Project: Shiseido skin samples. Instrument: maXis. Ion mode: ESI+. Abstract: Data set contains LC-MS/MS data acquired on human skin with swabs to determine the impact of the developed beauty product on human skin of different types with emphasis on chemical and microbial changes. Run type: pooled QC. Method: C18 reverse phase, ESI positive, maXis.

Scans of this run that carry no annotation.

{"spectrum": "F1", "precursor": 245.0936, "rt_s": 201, "ions": [[191.029,100]]}

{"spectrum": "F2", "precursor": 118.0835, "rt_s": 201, "ions": [[100.024,12],[101.021,7],[118.085,100]]}

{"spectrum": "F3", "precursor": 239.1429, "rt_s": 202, "ions": [[89.058,38],[133.088,100],[139.983,28],[157.079,41],[175.001,18],[177.115,15],[195.123,78],[220.934,28],[222.938,19]]}

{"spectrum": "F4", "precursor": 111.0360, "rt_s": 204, "ions": [[79.016,94],[88.022,100],[97.026,37],[98.027,41]]}

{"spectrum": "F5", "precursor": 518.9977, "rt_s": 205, "ions": [[145.032,18],[294.123,5],[319.954,30],[359.936,29],[395.475,16],[432.313,21],[442.476,20],[451.498,16],[460.784,17],[462.972,23],[470.849,17],[489.139,26],[490.321,23],[497.859,15],[498.502,52],[502.338,37],[507.501,100],[516.491,22]]}

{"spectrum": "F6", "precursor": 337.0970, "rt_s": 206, "ions": [[209.025,9],[238.866,51],[274.894,42],[289.032,12],[308.107,100],[310.913,45],[318.977,57],[325.949,60],[326.954,81],[328.922,60],[334.928,82],[335.185,71]]}

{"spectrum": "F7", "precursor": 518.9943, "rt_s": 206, "ions": [[149.034,26],[268.960,17],[270.921,19],[294.912,16],[324.799,16],[339.970,20],[395.480,17],[405.849,23],[416.390,13],[421.818,26],[422.981,18],[434.939,13],[434.971,15],[451.984,21],[456.787,16],[460.918,15],[472.829,14],[488.854,13],[489.487,13],[490.316,16],[490.455,17],[490.859,11],[498.481,42],[498.510,84],[499.656,22],[500.836,11],[501.311,20],[507.498,100],[508.499,16],[510.187,22],[510.501,19],[511.018,23],[513.540,16],[516.494,26],[516.795,27],[519.000,43]]}

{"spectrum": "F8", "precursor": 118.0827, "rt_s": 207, "ions": [[115.492,19],[118.086,100]]}

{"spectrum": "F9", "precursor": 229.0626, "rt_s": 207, "ions": [[132.902,55],[154.081,80],[188.965,49],[225.024,100]]}

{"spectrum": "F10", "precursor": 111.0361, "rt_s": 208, "ions": [[79.019,15],[87.004,18],[88.023,100],[97.028,66],[97.125,5],[99.013,24],[100.033,6]]}

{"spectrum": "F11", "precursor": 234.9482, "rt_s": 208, "ions": [[177.048,27],[207.052,58],[216.942,19],[234.952,100]]}

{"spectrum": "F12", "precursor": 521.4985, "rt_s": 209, "ions": [[215.890,10],[259.913,11],[272.042,10],[321.290,14],[330.957,8],[332.857,20],[362.836,23],[368.874,11],[369.872,14],[371.014,9],[373.828,12],[401.319,13],[404.487,26],[404.876,12],[412.769,10],[442.970,21],[446.865,12],[448.864,10],[452.794,18],[456.844,6],[458.956,3],[469.329,13],[492.807,14],[498.476,15],[498.998,14],[506.817,9],[507.508,100],[507.724,2],[507.936,9],[507.983,14],[508.778,3],[511.659,17],[516.504,12],[516.994,14]]}

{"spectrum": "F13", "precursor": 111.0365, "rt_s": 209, "ions": [[89.506,24],[90.524,100],[98.509,24],[98.645,5],[99.530,57],[100.027,6]]}

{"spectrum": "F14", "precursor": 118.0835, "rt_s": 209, "ions": [[118.032,17],[118.085,100]]}

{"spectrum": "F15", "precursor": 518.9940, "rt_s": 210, "ions": [[250.912,27],[260.957,24],[264.858,6],[314.188,25],[315.125,21],[349.775,28],[358.844,44],[373.878,27],[393.867,24],[402.852,24],[410.146,17],[410.977,9],[411.190,7],[411.833,15],[412.325,7],[412.440,11],[438.819,26],[442.484,24],[445.929,7],[450.477,8],[459.859,22],[464.783,14],[478.835,14],[492.910,28],[498.488,71],[499.011,7],[499.948,30],[500.497,20],[501.348,9],[506.834,26],[507.490,100],[510.031,26],[510.132,16],[516.501,69],[516.908,35],[517.319,21]]}

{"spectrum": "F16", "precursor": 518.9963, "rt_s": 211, "ions": [[173.005,12],[186.993,10],[246.008,21],[270.865,13],[320.915,15],[339.940,9],[348.986,13],[349.067,11],[370.850,15],[390.853,12],[395.478,14],[397.005,17],[402.925,9],[404.479,12],[405.207,12],[413.823,18],[429.999,14],[431.953,22],[433.936,10],[446.883,12],[454.814,25],[454.935,17],[457.443,8],[459.338,18],[460.500,14],[461.504,15],[471.307,16],[475.001,14],[480.497,17],[490.850,10],[498.501,30],[498.963,14],[505.455,24],[507.495,100],[508.501,17],[508.951,11]]}

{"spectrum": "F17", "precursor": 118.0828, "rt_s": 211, "ions": [[82.011,12],[100.023,8],[100.959,12],[101.001,16],[118.085,100]]}

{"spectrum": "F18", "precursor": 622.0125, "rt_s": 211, "ions": [[247.988,27],[252.926,62],[287.951,45],[292.924,76],[295.104,61],[329.959,66],[331.952,45],[344.839,100],[351.964,39],[358.793,65],[373.831,98],[375.283,79],[415.979,35],[416.043,43],[429.821,76],[434.838,29],[452.789,30],[459.537,60],[464.873,36],[508.839,91],[514.779,55],[516.309,66],[526.857,32],[540.011,44],[542.312,61],[560.608,16],[562.769,55],[571.812,60],[579.645,67],[591.252,67],[592.755,55],[601.003,50],[605.775,64],[618.426,39],[618.889,55]]}

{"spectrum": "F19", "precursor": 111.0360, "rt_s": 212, "ions": [[87.004,61],[88.022,40],[90.909,8],[96.008,100],[97.029,51],[104.908,27]]}

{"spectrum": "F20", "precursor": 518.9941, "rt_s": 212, "ions": [[164.029,17],[228.895,13],[229.915,12],[284.167,12],[293.091,15],[313.003,21],[317.869,18],[329.883,15],[353.834,11],[388.843,12],[418.839,19],[419.829,7],[425.208,4],[457.325,15],[463.042,12],[466.137,19],[472.817,12],[474.791,5],[477.122,18],[480.447,13],[480.480,21],[481.138,12],[482.451,19],[493.810,12],[498.489,61],[498.803,21],[505.601,14],[507.495,100],[507.559,16],[507.990,18],[508.488,16],[509.585,5],[510.405,7],[510.503,14],[516.519,8],[518.994,8]]}

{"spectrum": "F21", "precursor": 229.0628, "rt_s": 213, "ions": [[99.985,16],[174.891,21],[192.935,5],[204.939,16],[229.066,100]]}

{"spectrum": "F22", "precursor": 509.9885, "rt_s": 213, "ions": [[212.920,5],[294.836,2],[311.019,3],[321.935,5],[329.854,5],[335.901,6],[339.947,5],[362.835,8],[379.925,4],[392.886,4],[398.961,5],[413.760,6],[416.975,3],[428.397,7],[433.956,6],[441.831,4],[442.478,8],[447.865,7],[451.497,20],[453.954,5],[454.932,5],[467.944,3],[472.993,6],[473.775,6],[480.477,8],[484.978,2],[485.654,5],[492.846,6],[498.485,32],[498.993,14],[499.516,5],[507.492,100],[507.991,18],[509.990,11]]}

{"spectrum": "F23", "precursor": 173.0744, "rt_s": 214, "ions": [[96.997,14],[99.043,12],[130.036,4],[133.070,13],[142.984,11],[150.013,13],[155.142,10],[156.971,8],[173.075,100]]}

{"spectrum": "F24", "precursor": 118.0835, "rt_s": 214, "ions": [[118.086,100]]}

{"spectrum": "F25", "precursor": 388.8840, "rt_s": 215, "ions": [[153.091,32],[224.894,45],[227.089,35],[237.895,45],[254.885,21],[270.932,50],[273.954,17],[274.893,28],[274.983,42],[288.146,44],[290.900,20],[298.843,34],[307.842,68],[316.849,28],[317.855,34],[329.199,32],[332.827,9],[334.857,42],[341.233,79],[345.866,39],[350.867,20],[352.876,100],[353.213,62],[354.885,25],[359.265,35],[361.117,34],[364.906,41],[370.890,81],[370.945,26],[371.879,34],[372.905,32],[373.390,16]]}

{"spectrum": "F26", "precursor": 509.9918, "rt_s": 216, "ions": [[232.921,10],[247.935,8],[250.909,8],[251.070,6],[267.019,9],[275.853,10],[294.838,12],[326.235,2],[343.798,7],[350.123,10],[388.891,10],[391.880,8],[395.473,12],[414.877,8],[416.779,9],[421.469,3],[428.998,7],[440.211,2],[444.312,17],[447.164,8],[448.862,5],[450.861,7],[452.939,7],[454.933,8],[460.489,12],[474.969,6],[480.501,7],[489.916,5],[498.491,58],[498.997,8],[499.491,9],[504.184,9],[507.298,6],[507.493,100],[508.007,10]]}

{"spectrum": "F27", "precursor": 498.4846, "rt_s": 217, "ions": [[197.949,62],[208.047,78],[237.899,82],[241.757,14],[243.944,36],[279.088,57],[288.339,70],[292.919,61],[304.810,50],[308.894,42],[321.922,58],[338.207,48],[342.833,32],[345.825,64],[384.841,68],[390.784,63],[401.809,42],[407.840,100],[420.831,54],[425.314,95],[435.015,55],[441.800,56],[442.493,46],[446.855,31],[451.486,69],[461.082,12],[465.924,48],[467.473,84],[467.950,91],[477.316,91],[496.871,40]]}

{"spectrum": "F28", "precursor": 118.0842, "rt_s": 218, "ions": [[100.021,9],[115.502,24],[118.087,100]]}

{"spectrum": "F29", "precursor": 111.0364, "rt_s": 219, "ions": [[74.929,25],[84.041,35],[88.023,65],[90.945,33],[99.013,100],[108.956,40]]}

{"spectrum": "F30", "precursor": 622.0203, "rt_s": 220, "ions": [[245.934,20],[247.929,44],[260.996,25],[269.938,41],[296.175,35],[341.808,77],[344.818,50],[349.121,25],[399.863,14],[410.832,38],[413.955,38],[423.885,36],[428.844,43],[446.859,26],[447.900,55],[453.423,100],[473.767,61],[476.986,49],[490.811,11],[524.846,40],[540.002,73],[572.840,12],[578.766,69],[585.222,55],[594.100,21],[596.441,60],[596.765,54],[602.269,33]]}
